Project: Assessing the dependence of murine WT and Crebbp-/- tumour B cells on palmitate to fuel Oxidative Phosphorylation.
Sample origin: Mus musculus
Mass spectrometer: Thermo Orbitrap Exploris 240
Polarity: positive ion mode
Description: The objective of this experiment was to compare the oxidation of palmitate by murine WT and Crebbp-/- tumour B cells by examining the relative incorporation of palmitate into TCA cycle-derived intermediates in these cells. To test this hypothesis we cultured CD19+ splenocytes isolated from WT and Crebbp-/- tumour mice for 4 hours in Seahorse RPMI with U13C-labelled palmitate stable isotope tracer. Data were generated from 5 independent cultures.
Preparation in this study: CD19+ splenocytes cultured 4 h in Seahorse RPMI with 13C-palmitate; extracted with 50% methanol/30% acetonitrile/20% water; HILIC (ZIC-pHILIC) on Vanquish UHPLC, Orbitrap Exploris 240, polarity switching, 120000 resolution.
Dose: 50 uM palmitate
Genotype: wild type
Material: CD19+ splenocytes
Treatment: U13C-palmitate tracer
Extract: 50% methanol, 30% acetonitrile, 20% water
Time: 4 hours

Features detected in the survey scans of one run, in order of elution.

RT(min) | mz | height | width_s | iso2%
4.31 | 86.097 | 5.3e5 | 14 | -
4.31 | 100.074 | 5.7e4 | 77 | -
4.31 | 188.201 | 5.6e4 | 19 | -
4.31 | 515.316 | 4.5e4 | 8 | -
4.33 | 103.087 | 4.5e5 | 4 | -
4.33 | 343.190 | 1.3e5 | 14 | -
4.35 | 186.124 | 5.7e5 | 8 | -
4.35 | 204.116 | 1.4e5 | 6 | -
4.35 | 295.227 | 5.0e4 | 139 | -
4.36 | 551.210 | 5.9e4 | 32 | -
4.36 | 267.195 | 5.3e4 | 174 | -
4.36 | 330.264 | 5.1e4 | 188 | -
4.39 | 372.319 | 4.9e4 | 88 | -
4.41 | 279.159 | 7.3e4 | 219 | -
4.42 | 239.164 | 4.6e4 | 14 | -
4.44 | 135.067 | 4.9e4 | 13 | -
4.44 | 172.110 | 4.5e4 | 10 | -
4.45 | 124.087 | 7.6e5 | 4 | -
4.45 | 101.071 | 2.5e5 | 6 | -
4.45 | 204.112 | 1.2e5 | 6 | -
4.45 | 140.082 | 1.1e5 | 6 | -
4.45 | 97.076 | 1.0e5 | 7 | -
4.45 | 89.071 | 5.5e4 | 34 | -
4.45 | 84.044 | 4.6e4 | 47 | -
4.47 | 162.076 | 1.6e5 | 15 | -
4.47 | 206.135 | 1.1e5 | 12 | -
4.47 | 179.005 | 5.1e4 | 10 | -
4.49 | 144.102 | 5.0e4 | 125 | -
4.49 | 300.253 | 4.7e4 | 15 | -
4.49 | 354.191 | 4.6e4 | 43 | -
4.49 | 277.155 | 4.5e4 | 10 | -
4.50 | 145.050 | 6.3e4 | 13 | -
4.50 | 197.129 | 4.8e4 | 14 | -
4.52 | 205.120 | 2.0e5 | 15 | -
4.52 | 85.029 | 9.6e4 | 13 | -
4.52 | 213.185 | 8.1e4 | 11 | -
4.53 | 85.076 | 2.8e5 | 5 | -
4.53 | 103.087 | 2.6e5 | 4 | -
4.53 | 207.127 | 8.5e4 | 15 | -
4.53 | 127.073 | 7.3e4 | 13 | -
